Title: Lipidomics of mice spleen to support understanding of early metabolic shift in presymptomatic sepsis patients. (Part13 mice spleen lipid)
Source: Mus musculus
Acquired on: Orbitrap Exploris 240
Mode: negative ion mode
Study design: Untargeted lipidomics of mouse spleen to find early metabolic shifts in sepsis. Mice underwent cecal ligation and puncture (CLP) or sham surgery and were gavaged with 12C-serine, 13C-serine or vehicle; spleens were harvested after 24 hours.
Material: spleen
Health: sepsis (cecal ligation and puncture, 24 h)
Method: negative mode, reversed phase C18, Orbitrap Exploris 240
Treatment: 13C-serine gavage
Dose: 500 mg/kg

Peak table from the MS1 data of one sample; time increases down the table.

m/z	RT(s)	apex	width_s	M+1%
709.094	208	1.8e5	3	-
694.055	208	1.8e5	3	-
597.099	208	1.8e5	3	-
824.041	208	1.7e5	4	-
956.259	208	1.7e5	5	63
700.019	208	1.6e5	5	-
774.972	208	1.6e5	5	-
697.149	208	1.6e5	3	-
825.042	208	1.6e5	5	-
757.013	208	1.5e5	5	-
641.105	209	3.7e5	5	66
771.110	209	2.6e5	5	65
702.103	209	1.9e5	5	-
770.107	209	1.9e5	4	-
762.074	209	1.7e5	5	-
712.068	209	1.5e5	6	-
721.963	209	2.0e5	4	-
711.069	211	2.5e5	9	-
741.062	212	9.7e5	4	66
707.076	212	7.0e5	4	53
759.986	212	6.9e5	3	72
785.091	212	6.8e5	4	63
795.963	212	5.1e5	4	57
717.105	212	2.2e5	4	-
770.016	212	2.1e5	3	-
734.095	212	1.7e5	4	61
695.129	214	1.5e5	4	50
681.078	215	1.0e6	3	53
693.969	215	2.0e5	3	39
714.055	215	1.7e5	3	44
689.974	215	5.5e5	4	55
700.002	215	4.5e5	4	57
744.051	215	2.9e5	7	67
734.019	215	2.2e5	13	-
261.892	215	1.5e5	15	-
621.111	217	6.7e5	4	47
630.007	217	3.4e5	4	49
640.036	217	2.8e5	4	51
207.837	219	3.9e5	13	-
205.840	219	3.7e5	14	-
804.013	219	1.7e5	5	79
257.819	219	1.6e5	12	-
219.845	221	5.9e5	14	-
255.822	221	1.6e5	24	-
846.011	223	1.0e6	12	77
870.048	223	4.8e5	9	-
1462.235	224	8.2e5	6	-
841.172	224	4.1e5	6	80
878.077	224	3.5e5	6	-
867.128	224	3.2e5	10	-
850.006	224	2.1e5	10	-
709.170	225	1.1e6	3	47
831.044	225	7.5e5	12	49
507.121	225	6.8e5	5	-
203.074	225	6.7e5	5	-
823.061	225	6.5e5	10	-
731.067	225	5.8e5	3	-
521.082	225	5.5e5	5	-
299.044	225	5.4e5	5	-
812.103	225	5.2e5	5	72
845.014	225	4.3e5	12	-
317.072	225	4.0e5	3	-
868.129	225	3.6e5	6	-
508.876	225	3.1e5	6	-
785.092	225	2.7e5	7	-
298.047	225	1.2e6	4	-
754.177	225	8.4e5	5	-
763.156	225	6.1e5	5	63
868.049	225	5.8e5	10	-
850.124	225	5.1e5	5	61
783.096	225	4.6e5	5	-
433.102	225	4.2e5	5	-
800.190	225	4.2e5	3	-
834.041	225	4.2e5	9	-
461.115	225	3.8e5	6	-
773.068	225	3.8e5	5	-
773.143	225	3.4e5	8	-
798.166	225	3.3e5	5	-
227.495	225	3.2e5	5	-
816.069	225	3.0e5	6	-
773.185	225	2.9e5	3	-
849.123	226	5.6e5	7	-
201.071	226	5.3e5	4	-
790.174	226	4.8e5	5	-
831.094	226	4.6e5	8	56
1463.235	226	4.1e5	6	-
806.044	226	4.0e5	10	81
815.030	226	4.0e5	10	-
745.118	226	3.3e5	3	-
1455.244	226	3.2e5	6	-
800.092	226	3.1e5	5	-
797.165	226	3.0e5	7	-
843.148	226	2.8e5	8	-
445.085	227	5.9e5	6	45
565.109	227	5.4e5	3	-
784.098	227	4.0e5	5	-
431.104	227	3.9e5	5	-
357.014	227	1.4e6	4	26
669.120	228	1.4e6	4	63
645.130	228	8.5e5	4	-
